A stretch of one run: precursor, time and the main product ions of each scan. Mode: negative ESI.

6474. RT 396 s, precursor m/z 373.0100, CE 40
(146.9605,24); (154.9931,10); (174.9546,29); (192.9903,9); (204.9911,11); (208.9758,28); (214.9939,8); (216.9892,47); (217.1502,20); (217.1772,15); (225.0079,42); (226.9957,12); (228.9887,23); (236.9957,9); (240.9909,8); (241.2209,10); (242.9896,9); (248.9988,19); (264.9884,53); (266.9861,67); (276.9940,8); (284.9963,28); (286.9960,9); (292.9889,47); (301.0011,9); (302.9904,19); (304.9135,20); (304.9903,22); (305.1792,8); (306.9951,10); (312.9893,56); (324.9957,14); (332.9952,72); (352.9934,100); (357.0140,94); (358.9985,11)

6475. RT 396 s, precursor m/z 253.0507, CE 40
(63.0229,3); (65.0027,2); (107.0125,2); (116.9946,4); (119.0501,1); (143.0493,4); (145.0286,2); (154.9925,1); (164.9967,1); (165.0718,1); (166.9920,3); (167.0515,1); (169.0095,1); (176.9978,1); (180.0588,1); (181.0675,1); (182.9881,1); (185.0038,1); (185.0607,1); (185.1192,1); (202.9955,1); (204.9918,5); (205.0095,1); (209.0599,3); (211.0412,1); (212.9994,1); (225.0580,1); (232.9826,11); (233.0070,3); (253.0505,100)

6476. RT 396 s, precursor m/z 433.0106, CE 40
(92.9949,14); (104.9954,10); (116.9953,19); (152.9953,16); (178.9940,13); (190.9934,11); (204.9922,11); (214.9362,26); (214.9612,80); (216.9925,23); (228.9901,20); (240.9888,43); (256.9847,19); (264.9930,28); (266.9876,11); (276.9937,32); (278.9858,15); (288.9933,18); (292.9865,13); (297.0002,15); (300.9842,29); (302.9893,21); (304.9872,17); (306.9860,29); (312.9963,35); (324.9963,31); (326.9943,28); (328.9868,16); (332.9970,41); (344.9915,13); (348.9982,10); (352.9910,99); (364.9871,12); (372.9968,90); (392.9962,100); (412.9979,91)

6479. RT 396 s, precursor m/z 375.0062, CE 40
(63.9613,22); (79.9562,55); (102.9557,62); (109.0658,12); (112.9855,16); (154.9928,10); (183.1401,15); (191.0763,15); (214.9229,12); (214.9630,13); (216.9921,15); (226.9955,13); (228.9882,20); (238.9346,14); (238.9962,13); (240.9887,25); (245.1941,12); (247.0018,16); (264.9934,16); (266.9904,27); (268.9884,17); (274.9922,23); (278.9883,11); (288.9947,14); (289.1810,100); (290.9899,12); (295.0063,20); (295.2293,18); (306.9866,24); (307.1906,30); (314.9924,91); (326.9864,21); (329.1736,69); (334.9893,65); (354.9911,89); (359.0158,17)

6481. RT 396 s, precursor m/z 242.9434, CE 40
(118.9651,15); (146.9602,72); (174.9553,100); (202.9911,6); (223.0011,5)

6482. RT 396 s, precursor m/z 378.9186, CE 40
(118.9651,5); (146.9601,48); (174.9553,100); (209.1178,4); (210.1206,6); (215.1299,9); (242.9433,26); (252.9881,4); (290.9850,14); (293.2114,6); (310.2105,10); (311.2227,26); (315.1937,4); (318.9783,13); (332.1933,13); (333.2043,6); (338.9849,17); (358.9913,15)

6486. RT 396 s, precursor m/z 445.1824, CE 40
(92.9953,7); (99.0816,13); (104.9540,13); (112.9845,100); (151.0775,8); (185.1202,16); (209.1175,26); (228.9907,9); (240.9919,8); (252.9933,8); (268.9868,7); (276.9920,7); (288.9936,11); (290.9903,15); (291.1984,9); (300.9934,20); (304.9874,7); (309.0027,8); (309.2081,28); (313.1466,8); (314.9928,7); (316.9897,9); (318.9874,13); (321.0001,9); (324.9960,17); (331.1498,24); (331.1914,52); (336.9968,7); (345.0008,14); (358.9966,9); (364.9938,41); (376.9886,8); (377.1966,63); (384.9880,36); (404.9992,34); (425.0056,42)

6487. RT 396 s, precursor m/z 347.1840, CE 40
(92.9949,1); (116.9946,1); (147.1177,1); (178.9922,1); (190.9932,1); (202.9922,1); (207.1758,1); (210.9989,1); (218.9874,1); (219.1011,1); (230.9880,1); (233.1905,1); (235.2063,7); (238.9925,3); (240.9888,8); (251.2010,1); (256.9845,1); (258.9986,3); (260.9975,2); (264.0977,1); (266.9890,2); (271.1697,1); (276.9920,2); (278.9826,7); (279.0576,4); (279.1267,1); (280.9834,1); (286.9963,3); (298.9917,3); (300.9997,2); (301.1798,3); (303.1942,8); (306.9781,17); (319.1896,4); (326.9839,16); (347.1860,100)

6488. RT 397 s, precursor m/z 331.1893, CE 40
(119.0504,3); (137.0977,3); (151.0755,18); (152.0829,4); (166.1014,3); (178.9939,3); (184.0728,4); (202.9942,3); (204.9919,3); (205.0862,7); (207.0998,13); (209.1541,4); (214.9924,4); (216.7786,6); (216.9891,5); (231.0995,7); (240.1355,4); (240.9878,5); (242.9910,3); (244.9834,5); (245.1938,3); (247.1342,3); (250.9919,6); (262.9970,3); (263.1649,12); (264.9939,3); (271.0007,7); (274.1232,3); (285.1510,8); (287.1629,16); (290.9908,28); (302.9920,3); (310.9916,17); (313.1462,28); (313.1820,9); (331.1938,100)

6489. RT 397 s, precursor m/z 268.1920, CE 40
(83.0495,1); (207.1749,18); (217.9941,1); (224.2031,2); (227.9989,2); (248.0068,2); (250.1844,3); (251.1650,20); (268.1919,100)

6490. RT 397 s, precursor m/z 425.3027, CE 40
(112.9856,16); (130.9920,8); (157.0983,13); (174.9564,9); (204.9916,7); (216.9917,8); (238.9939,9); (240.9906,11); (247.2088,18); (252.9918,10); (266.9881,8); (268.9871,14); (276.9927,17); (278.9885,8); (288.9932,14); (290.9902,20); (296.9958,7); (300.9969,17); (304.9865,9); (309.2084,7); (314.9893,7); (316.9909,15); (318.9879,14); (324.9955,33); (336.9960,7); (338.9913,11); (344.9953,30); (356.9855,10); (357.2651,38); (358.9956,9); (361.2861,100); (364.9921,61); (376.9875,7); (379.2501,7); (384.9967,49); (404.9984,63)

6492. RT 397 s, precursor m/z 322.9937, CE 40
(92.9956,19); (116.9946,17); (140.9960,8); (147.1187,6); (154.9937,10); (166.9941,15); (178.9946,12); (187.0014,10); (190.9937,6); (214.9919,22); (215.8207,14); (215.8466,24); (216.9892,67); (219.0078,6); (226.9951,6); (228.9906,7); (232.9857,8); (234.9991,26); (236.9993,10); (242.9867,17); (252.9936,17); (254.9896,31); (255.0796,17); (256.9872,9); (262.9931,44); (265.1476,7); (266.9881,8); (273.0002,11); (274.9964,7); (277.0620,23); (282.9857,81); (283.0145,30); (301.0075,7); (302.9926,100); (305.1802,12); (305.2156,7)

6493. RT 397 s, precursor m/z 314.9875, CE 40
(108.9906,5); (110.9746,21); (116.9958,8); (140.9967,5); (150.9551,5); (169.1234,6); (170.1281,10); (170.9889,4); (178.9495,8); (178.9651,6); (178.9919,21); (182.9898,5); (190.9945,4); (199.0016,4); (204.9911,4); (206.9894,7); (216.2425,28); (216.9895,23); (226.9915,17); (228.9882,45); (235.0026,5); (244.9879,15); (246.9998,24); (247.1738,10); (248.9996,9); (254.9908,12); (255.0131,5); (264.9935,12); (266.9855,100); (274.9985,30); (294.9865,86); (296.2316,37); (300.9931,7)

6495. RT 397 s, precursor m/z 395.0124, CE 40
(68.9950,10); (92.9951,15); (96.9596,12); (102.9476,47); (146.9375,49); (178.9928,13); (190.9281,64); (190.9946,18); (202.9943,14); (218.9893,11); (226.9948,14); (238.9971,20); (240.9884,46); (247.0023,21); (259.0036,18); (264.9940,19); (266.9872,12); (268.9841,41); (274.9955,12); (276.9944,16); (278.9868,10); (288.9938,16); (290.9918,21); (295.0032,18); (301.0065,24); (306.9874,32); (314.9928,86); (326.9855,40); (327.2193,28); (328.9820,28); (330.9782,47); (334.9958,64); (349.2068,10); (354.9955,78); (375.0007,100); (377.2876,17)

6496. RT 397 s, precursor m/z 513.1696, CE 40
(99.0810,13); (104.9539,15); (110.9757,5); (112.9845,100); (128.9072,5); (180.9743,11); (185.1203,15); (209.1207,19); (216.9908,6); (252.9936,7); (264.9956,6); (288.9922,9); (290.9914,9); (300.9714,10); (301.0084,10); (307.2432,6); (309.2116,23); (313.1472,7); (326.9891,10); (329.0052,7); (331.1551,11); (331.1940,41); (345.0008,9); (349.0150,6); (364.9893,6); (376.9907,8); (377.1949,59); (388.9905,10); (392.9919,10); (412.9922,9); (433.0034,18); (434.0765,5); (453.0016,16); (473.0155,17); (493.0178,20)

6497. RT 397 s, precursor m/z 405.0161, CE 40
(92.9951,14); (116.9954,13); (178.9940,8); (190.9946,8); (204.9918,12); (209.0810,13); (228.9907,12); (236.9989,11); (238.9943,9); (240.9927,22); (248.9996,9); (252.9930,9); (254.9879,12); (257.0070,10); (260.9979,15); (266.9875,13); (268.9873,10); (276.9942,33); (278.9904,35); (281.0057,20); (288.9942,15); (290.9908,18); (297.0015,28); (298.9948,9); (300.9766,10); (301.0128,10); (304.9826,30); (314.9902,10); (316.9917,22); (318.9849,14); (324.9962,58); (336.9979,12); (344.9981,49); (347.1883,15); (364.9948,100); (385.0004,86)

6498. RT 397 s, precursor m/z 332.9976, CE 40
(68.9949,5); (92.9953,5); (112.9854,8); (116.9956,7); (140.9965,5); (154.9931,5); (176.9975,7); (178.9941,11); (197.0040,5); (204.9908,5); (206.9885,5); (214.9944,4); (216.9888,28); (217.1085,23); (224.9982,6); (226.9943,6); (228.9910,9); (233.0044,6); (244.9873,12); (247.0035,4); (247.1712,24); (248.9971,7); (252.9933,19); (264.9883,44); (265.1495,8); (266.9857,42); (272.9996,21); (284.9941,14); (289.1826,11); (292.9902,31); (300.9932,7); (304.9893,12); (312.9973,47); (315.1581,71); (315.1967,11); (332.9971,100)

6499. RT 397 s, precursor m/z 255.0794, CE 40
(59.0126,35); (63.0230,2); (68.9949,5); (92.9946,20); (108.9900,4); (116.9952,4); (128.9959,3); (140.9963,5); (151.0027,2); (159.0053,3); (164.9966,4); (166.9927,9); (170.9886,3); (175.0001,2); (175.0860,2); (175.1123,18); (176.9980,2); (178.9937,7); (183.0575,12); (186.9405,5); (187.0014,4); (187.1331,29); (188.9976,2); (190.9943,3); (194.9872,12); (195.0062,3); (204.9901,4); (205.0100,4); (206.9860,9); (213.0564,2); (214.9927,35); (215.0125,5); (223.0308,6); (226.9958,5); (235.0004,29); (255.0817,100)

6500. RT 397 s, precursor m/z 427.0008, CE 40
(112.9847,25); (116.9959,7); (154.9738,7); (190.9952,8); (214.1207,84); (214.9938,6); (216.9922,7); (222.9636,16); (240.9914,10); (250.9977,8); (252.9924,20); (268.9907,7); (272.9975,8); (276.9918,10); (280.9864,10); (286.9969,11); (290.9534,11); (290.9906,25); (298.9960,9); (300.9720,8); (301.0073,11); (302.9847,7); (318.9869,21); (321.0005,11); (326.9849,33); (338.9932,21); (340.9893,20); (342.9837,11); (346.9915,34); (358.9930,14); (359.2850,7); (362.2940,16); (366.9943,43); (387.0009,54); (406.9904,49); (427.0057,100)

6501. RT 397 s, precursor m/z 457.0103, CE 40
(68.9949,12); (85.9496,7); (92.9950,11); (112.9861,8); (214.0553,9); (214.0975,33); (214.1348,20); (216.9904,11); (240.9909,9); (252.9912,9); (264.9905,12); (266.9871,11); (280.9853,11); (288.9930,17); (290.9890,13); (300.9886,25); (302.9915,21); (308.9968,7); (316.9871,12); (321.0004,10); (326.9915,19); (328.9889,10); (330.9832,8); (336.9977,22); (348.9931,13); (350.9938,11); (352.9914,9); (356.9971,13); (368.9847,11); (376.9942,42); (388.4738,7); (388.9914,11); (396.9940,51); (417.0008,55); (437.0052,40); (457.0094,100)

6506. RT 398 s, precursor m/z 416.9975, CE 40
(68.9951,5); (108.9903,5); (116.9953,6); (131.0827,7); (192.9910,5); (202.9943,6); (216.9908,6); (221.0050,5); (228.9897,5); (238.9948,5); (240.9922,14); (252.9931,11); (264.9909,7); (266.9885,7); (271.0010,5); (272.9969,10); (280.9876,7); (287.9833,5); (288.9881,19); (290.9855,37); (293.0038,6); (300.9986,16); (306.9839,8); (309.0005,14); (313.0096,6); (316.9908,14); (326.9907,8); (328.9924,17); (336.9889,28); (349.2032,10); (352.0655,7); (356.9897,47); (370.0718,38); (376.9966,50); (396.9908,53); (417.0016,100)

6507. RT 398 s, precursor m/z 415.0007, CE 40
(92.9951,7); (108.9905,6); (190.9939,11); (202.9948,6); (216.9902,7); (225.8142,5); (226.9939,5); (238.9935,8); (240.9887,17); (248.9988,6); (250.9957,5); (252.9907,5); (260.9978,5); (266.9882,8); (268.9871,11); (271.0004,5); (274.9958,6); (276.9923,10); (278.9886,10); (288.9934,11); (290.9902,11); (295.0030,4); (301.0091,8); (306.9870,15); (309.0007,5); (314.9930,17); (326.9845,27); (328.9889,13); (334.9899,19); (346.9987,10); (347.0482,4); (347.1842,100); (354.9919,35); (374.9980,38); (394.9904,49); (415.0021,96)

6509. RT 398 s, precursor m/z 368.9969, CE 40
(92.9952,7); (116.9961,6); (118.9923,6); (136.9321,7); (164.9264,25); (166.9930,6); (174.9569,8); (178.9939,6); (202.9949,6); (204.9911,13); (214.0889,52); (214.9950,7); (216.9885,14); (232.9173,5); (232.9859,9); (240.9926,11); (252.9927,20); (254.9876,6); (260.9973,5); (264.9944,11); (268.9886,12); (272.9983,5); (278.9904,11); (280.9863,10); (282.9845,9); (288.9951,28); (290.9896,5); (300.9914,27); (302.9886,6); (304.9893,9); (308.9946,28); (320.9946,6); (328.9910,65); (340.9889,10); (348.9979,71); (368.9960,100)

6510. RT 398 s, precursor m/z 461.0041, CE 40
(68.9948,9); (105.8899,5); (112.9852,6); (152.9962,6); (159.0701,5); (178.9948,7); (213.7734,8); (213.7947,100); (240.9929,6); (252.9912,6); (254.9906,6); (264.9926,12); (284.9986,8); (288.9938,8); (290.9883,8); (292.9895,8); (300.9866,26); (301.0214,7); (302.9897,8); (312.9949,13); (314.9874,9); (332.9992,10); (340.9906,9); (345.9256,6); (347.1533,39); (350.9918,8); (351.7912,6); (352.9897,21); (360.9991,11); (372.9980,6); (380.9958,31); (393.1678,24); (400.9980,28); (421.0045,26); (440.9995,35); (460.9987,81)

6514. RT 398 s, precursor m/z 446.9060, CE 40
(112.9846,13); (146.9603,53); (174.9554,100); (213.7839,26); (213.8091,5); (242.9435,54); (290.9905,7); (298.9947,4); (301.0036,8); (310.9371,7); (311.2273,6); (332.1970,5); (340.9886,5); (378.2013,6); (379.2096,10); (386.9993,9); (407.0024,11); (426.9908,11)

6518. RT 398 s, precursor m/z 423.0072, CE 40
(92.9951,4); (116.9956,6); (204.9912,6); (209.1323,6); (213.1862,5); (214.8734,41); (214.8985,9); (216.9916,5); (226.9937,5); (228.9902,5); (238.9947,5); (247.0002,6); (252.9900,5); (264.9915,7); (266.9900,12); (274.9940,7); (276.9944,10); (278.9849,17); (295.0041,6); (298.9961,10); (300.9907,17); (302.9930,5); (314.9919,29); (316.9850,6); (319.0033,8); (320.0596,8); (333.0015,5); (334.9943,10); (342.9881,29); (354.9906,6); (355.2534,10); (359.2761,14); (362.9953,33); (382.9900,39); (402.9895,44); (423.0068,100)

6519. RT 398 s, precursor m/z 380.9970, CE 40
(92.9954,5); (130.9929,5); (180.9907,5); (213.7885,21); (228.9920,6); (252.9878,10); (254.9889,4); (264.9886,7); (266.9895,6); (272.9999,6); (280.9882,6); (290.9855,12); (292.9892,7); (294.9854,4); (295.2281,8); (300.9926,20); (312.2268,8); (312.9963,5); (313.2386,100); (320.9959,19); (335.2238,4); (340.9919,39); (360.9977,23); (381.0021,49)

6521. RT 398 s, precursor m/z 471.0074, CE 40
(61.9203,7); (66.8968,8); (68.9949,7); (112.9855,12); (116.9951,8); (146.9880,8); (204.9920,9); (214.9947,14); (216.9901,9); (264.9906,10); (266.9890,15); (274.9966,10); (276.9927,16); (300.9989,15); (302.9888,9); (304.9925,8); (314.9902,13); (316.9907,12); (322.9992,9); (330.0022,9); (342.9854,16); (350.9910,16); (362.9956,14); (364.9893,17); (370.9816,13); (383.0056,8); (390.9939,31); (411.0005,46); (430.9964,47); (450.9959,43); (471.0099,100)

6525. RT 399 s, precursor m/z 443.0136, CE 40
(92.9955,6); (102.9558,49); (110.9752,14); (112.9855,25); (128.9966,6); (146.9871,8); (170.9435,9); (190.9937,7); (195.1404,10); (202.9940,6); (213.8450,100); (230.7874,8); (238.9317,27); (240.9886,7); (268.9872,11); (287.0008,7); (290.9885,14); (301.0021,24); (306.9201,7); (314.9852,31); (316.9884,12); (322.9981,7); (326.9900,7); (329.1767,14); (342.9905,30); (352.9870,11); (354.9821,7); (362.9953,32); (374.9903,8); (383.0005,40); (384.7563,6); (402.9966,55); (423.0049,54)

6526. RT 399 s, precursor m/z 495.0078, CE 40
(99.0276,10); (112.9856,32); (154.9935,9); (158.8457,9); (182.9891,11); (214.9947,12); (222.9630,13); (252.9924,12); (271.0034,17); (290.9534,22); (300.9730,28); (302.9887,18); (311.0163,10); (322.9940,12); (330.9865,20); (338.9904,19); (354.9898,11); (371.0051,10); (374.9944,22); (394.9995,14); (414.9903,33); (435.0037,35); (455.0078,48); (475.0054,28); (495.0123,100)

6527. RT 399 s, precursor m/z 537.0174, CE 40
(92.9961,11); (112.9778,8); (112.9859,24); (145.0283,8); (152.9975,9); (214.1389,28); (214.1644,100); (264.9922,13); (269.1863,8); (300.9661,18); (301.0085,24); (302.9883,10); (314.9909,8); (352.9890,31); (372.9950,23); (390.9910,9); (393.0023,23); (413.0056,17); (417.0026,9); (437.0026,13); (456.9933,13); (477.0163,15); (497.0220,15); (499.2248,9); (517.0142,18); (537.0226,55)

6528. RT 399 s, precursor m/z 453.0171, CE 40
(112.9844,100); (180.9724,22); (214.0353,12); (248.9602,38); (316.9482,4); (392.9940,6); (412.9989,5); (433.0054,6)

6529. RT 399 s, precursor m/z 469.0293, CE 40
(62.9628,13); (68.9951,21); (92.9951,27); (96.9598,35); (112.9846,57); (128.9956,12); (226.9958,15); (252.9916,19); (254.9883,15); (264.9924,42); (266.7043,11); (266.9882,19); (278.9899,18); (284.9971,18); (290.9887,17); (300.9939,63); (302.9893,28); (305.0053,42); (312.9940,20); (314.9909,20); (320.9988,28); (322.9983,16); (325.0112,22); (328.9887,17); (338.9898,21); (340.9933,27); (345.0190,18); (348.9971,38); (362.9922,15); (368.9984,42); (380.9872,15); (388.9945,44); (403.0020,13); (408.9911,84); (429.0025,75); (448.9950,100)

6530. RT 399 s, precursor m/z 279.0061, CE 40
(92.9956,12); (96.9589,39); (116.9959,12); (130.9936,5); (140.9964,9); (147.1185,7); (164.9973,4); (188.9973,6); (190.9921,43); (192.9917,16); (202.9930,5); (210.9989,34); (211.0163,5); (218.9866,40); (219.0042,7); (228.9920,11); (230.9854,4); (231.0069,29); (238.9930,100); (250.9949,5); (259.0001,95)

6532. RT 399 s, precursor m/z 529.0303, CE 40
(68.9948,39); (116.9951,30); (125.8516,29); (165.1331,31); (216.9910,30); (225.0003,35); (300.9931,94); (314.9922,55); (320.9979,38); (324.9924,61); (342.9871,57); (347.1594,78); (362.9928,31); (381.0045,36); (391.9819,31); (393.1633,71); (408.9937,30); (429.0093,33); (449.0027,69); (469.0112,70); (489.0045,63); (498.2871,30); (509.0178,100)

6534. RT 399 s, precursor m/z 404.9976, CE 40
(63.0233,4); (92.9951,5); (116.9952,6); (189.1295,4); (209.0039,5); (209.0803,6); (210.9998,5); (226.9939,5); (228.9906,7); (232.9856,4); (240.9925,16); (252.9924,6); (254.9879,7); (260.9981,11); (266.9872,8); (268.9869,9); (276.9937,21); (278.9851,23); (281.0030,8); (290.9890,5); (296.9991,14); (298.9910,5); (300.9866,5); (304.9895,18); (309.1769,6); (314.9900,9); (316.9910,13); (318.9841,7); (324.9892,38); (326.9895,5); (336.9922,9); (344.9861,36); (347.1888,6); (364.9935,62); (384.9998,45); (405.0021,100)

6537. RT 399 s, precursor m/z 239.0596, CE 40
(74.9896,7); (91.0208,7); (102.9556,18); (154.0625,12); (167.1430,4); (190.9920,7); (195.1384,46); (217.1013,4); (218.9867,9); (223.0047,5); (223.0279,100)

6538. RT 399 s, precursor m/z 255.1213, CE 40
(59.0126,55); (92.9946,12); (108.9896,5); (166.9943,4); (186.9413,4); (187.1333,100); (194.9876,7); (206.9867,5); (214.9929,15); (235.0003,12); (255.1251,20)

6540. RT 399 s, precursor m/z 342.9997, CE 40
(68.9952,8); (92.9953,7); (116.9962,9); (142.9932,6); (166.9938,5); (171.1044,11); (178.9941,6); (180.9911,5); (190.9937,5); (192.9912,6); (193.1256,11); (204.9913,6); (206.9888,5); (214.9950,8); (216.9891,35); (225.1491,16); (226.9964,7); (228.9924,9); (232.9868,9); (234.9983,15); (236.9976,5); (242.9901,9); (252.9940,14); (254.9904,16); (256.9883,12); (262.9924,20); (266.9913,11); (274.9982,10); (282.9860,39); (283.0106,12); (294.9860,9); (301.0119,9); (302.9925,63); (314.9905,7); (322.9987,66); (342.9983,100)

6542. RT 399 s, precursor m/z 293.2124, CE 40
(71.0127,6); (89.0231,6); (96.9589,5); (136.0882,9); (192.1145,12); (193.1591,20); (205.1225,4); (213.8498,10); (220.1464,50); (221.1316,6); (221.1541,100); (236.1050,79); (244.9878,4); (249.1857,7); (252.9934,11); (272.9970,11)

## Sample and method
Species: Triticum aestivum
Instrument: Thermo Q Exactive HF-X Orbitrap
Run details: extract: 80% methanol; strain: Zhoumai 22; material: grain; method: negative polarity, C18; sample source: wheat grains; cultivar: ZM22
Project: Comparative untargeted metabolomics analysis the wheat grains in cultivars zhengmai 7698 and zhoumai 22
